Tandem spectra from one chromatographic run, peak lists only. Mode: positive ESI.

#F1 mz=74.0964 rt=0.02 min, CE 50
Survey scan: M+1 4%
(46.0651 10)
(74.0964 100)

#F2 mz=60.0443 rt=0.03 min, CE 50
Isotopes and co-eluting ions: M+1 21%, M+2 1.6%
(42.0338 1)
(43.0178 35)
(60.0443 100)

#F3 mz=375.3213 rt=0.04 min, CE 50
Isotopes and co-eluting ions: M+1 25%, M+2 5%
(54.4789 81)
(57.0313 96)
(58.3053 92)
(77.6411 92)
(92.2855 84)
(134.3061 100)
(142.1746 92)
(147.8345 100)
(153.3112 84)

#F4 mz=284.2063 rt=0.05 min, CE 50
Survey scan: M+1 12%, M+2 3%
(54.7303 100)
(60.4611 94)
(119.8220 91)
(149.0539 88)

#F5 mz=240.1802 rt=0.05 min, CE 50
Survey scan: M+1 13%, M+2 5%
(90.8620 86)
(94.0953 84)
(135.0066 100)
(238.0762 84)

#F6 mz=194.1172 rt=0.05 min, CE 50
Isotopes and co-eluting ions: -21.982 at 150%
(58.0650 30)
(83.4227 24)
(90.4858 27)
(135.0443 100)
(164.5975 31)
(165.6771 28)
(194.1170 67)

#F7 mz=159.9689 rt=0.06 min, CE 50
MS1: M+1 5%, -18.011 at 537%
(46.8105 76)
(50.6939 77)
(57.7692 92)
(64.0501 85)
(68.2681 98)
(72.4907 86)
(102.4405 100)
(109.7320 87)

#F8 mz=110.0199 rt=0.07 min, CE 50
(42.0338 32)
(77.9989 75)
(87.0037 100)
(97.0314 20)
(110.0196 32)

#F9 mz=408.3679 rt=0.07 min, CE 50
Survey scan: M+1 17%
(55.0099 82)
(71.8900 91)
(202.1590 92)
(256.1958 100)

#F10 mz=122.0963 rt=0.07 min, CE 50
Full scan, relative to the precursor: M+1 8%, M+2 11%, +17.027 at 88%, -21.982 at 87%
(48.1100 5)
(61.2515 5)
(96.5396 6)
(122.0964 100)

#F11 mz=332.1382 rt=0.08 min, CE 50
(58.0650 39)
(91.0541 100)
(240.2683 22)

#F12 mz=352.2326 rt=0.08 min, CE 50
(58.4283 70)
(63.3142 86)
(121.4224 89)
(122.7771 85)
(135.6373 85)
(209.8007 93)
(233.7032 85)
(247.9594 100)

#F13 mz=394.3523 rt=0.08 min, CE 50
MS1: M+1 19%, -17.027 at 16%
(144.0442 48)
(197.9287 44)
(323.2560 63)
(394.3495 100)

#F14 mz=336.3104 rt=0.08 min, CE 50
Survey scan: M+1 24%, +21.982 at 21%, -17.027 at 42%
(62.1704 83)
(63.8200 87)
(77.9212 80)
(90.3767 75)
(100.6335 78)
(180.8852 89)
(184.1485 100)

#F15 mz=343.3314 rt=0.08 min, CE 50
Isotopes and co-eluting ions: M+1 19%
(59.4104 97)
(65.7869 88)
(97.9348 87)
(105.3194 85)
(119.2891 79)
(123.3419 90)
(138.2496 99)
(165.5169 85)
(183.0319 100)

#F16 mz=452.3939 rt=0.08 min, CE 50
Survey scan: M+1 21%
(89.0597 100)
(130.9269 73)
(149.8618 68)
(422.6930 79)

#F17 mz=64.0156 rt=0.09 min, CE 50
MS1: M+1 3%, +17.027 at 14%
(44.2673 96)
(49.1612 100)

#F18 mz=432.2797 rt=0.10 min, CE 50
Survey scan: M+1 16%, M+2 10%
(151.1662 100)
(390.7158 97)

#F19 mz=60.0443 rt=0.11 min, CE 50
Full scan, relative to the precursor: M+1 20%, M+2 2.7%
(42.0338 1)
(43.0178 37)
(60.0443 100)

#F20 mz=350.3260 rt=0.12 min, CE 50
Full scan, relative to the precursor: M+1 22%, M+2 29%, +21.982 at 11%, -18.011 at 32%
(52.9866 94)
(63.6729 97)
(71.4615 85)
(72.8671 95)
(77.0210 90)
(91.2306 96)
(94.1356 91)
(139.9316 100)
(153.3567 94)

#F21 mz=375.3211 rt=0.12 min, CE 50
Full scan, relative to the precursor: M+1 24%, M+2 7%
(78.0390 100)
(108.8853 87)
(159.1811 90)
(171.1412 88)

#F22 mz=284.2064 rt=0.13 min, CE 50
(71.5768 100)
(132.0104 89)
(159.4473 96)
(218.0120 91)
(228.6891 89)

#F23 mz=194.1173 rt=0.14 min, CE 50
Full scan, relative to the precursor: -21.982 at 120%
(58.0652 22)
(107.0492 24)
(135.0441 100)
(194.1175 51)

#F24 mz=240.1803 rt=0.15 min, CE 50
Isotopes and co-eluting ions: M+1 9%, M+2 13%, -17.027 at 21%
(59.4296 85)
(76.9027 82)
(98.6837 100)
(211.2639 90)
(229.7443 85)

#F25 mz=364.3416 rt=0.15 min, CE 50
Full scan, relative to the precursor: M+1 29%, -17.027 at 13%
(53.5603 84)
(95.1026 82)
(113.7984 76)
(147.1782 100)
(240.3145 83)

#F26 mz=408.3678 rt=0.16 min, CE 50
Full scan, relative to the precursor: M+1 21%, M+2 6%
(56.8928 78)
(74.9159 95)
(173.9075 95)
(202.1572 100)

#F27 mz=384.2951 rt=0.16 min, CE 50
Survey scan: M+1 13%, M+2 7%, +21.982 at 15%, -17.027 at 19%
(59.0494 100)
(74.9556 74)
(172.9833 98)
(300.1838 86)

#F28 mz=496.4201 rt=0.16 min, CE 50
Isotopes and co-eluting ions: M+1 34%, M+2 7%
(57.4600 83)
(62.4887 76)
(77.0941 71)
(86.2268 79)
(89.0597 100)
(128.8670 69)
(291.4045 75)

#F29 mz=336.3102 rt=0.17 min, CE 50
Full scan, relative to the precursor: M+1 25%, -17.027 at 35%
(67.5024 77)
(82.0513 87)
(88.3680 81)
(93.5205 92)
(118.1172 91)
(160.8093 93)
(170.6403 89)
(209.3069 100)

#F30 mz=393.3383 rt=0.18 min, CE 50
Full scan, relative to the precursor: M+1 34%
(58.4928 24)
(62.3160 29)
(78.3308 25)
(134.0963 38)
(161.7046 27)
(258.3383 28)
(323.2558 100)

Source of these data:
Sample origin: Homo sapiens (uninfected)
MS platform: Thermo Orbitrap Exploris 240
Time: 12 h
Material: red blood cells
Treatment: vehicle (DMSO)
Health: uninfected
This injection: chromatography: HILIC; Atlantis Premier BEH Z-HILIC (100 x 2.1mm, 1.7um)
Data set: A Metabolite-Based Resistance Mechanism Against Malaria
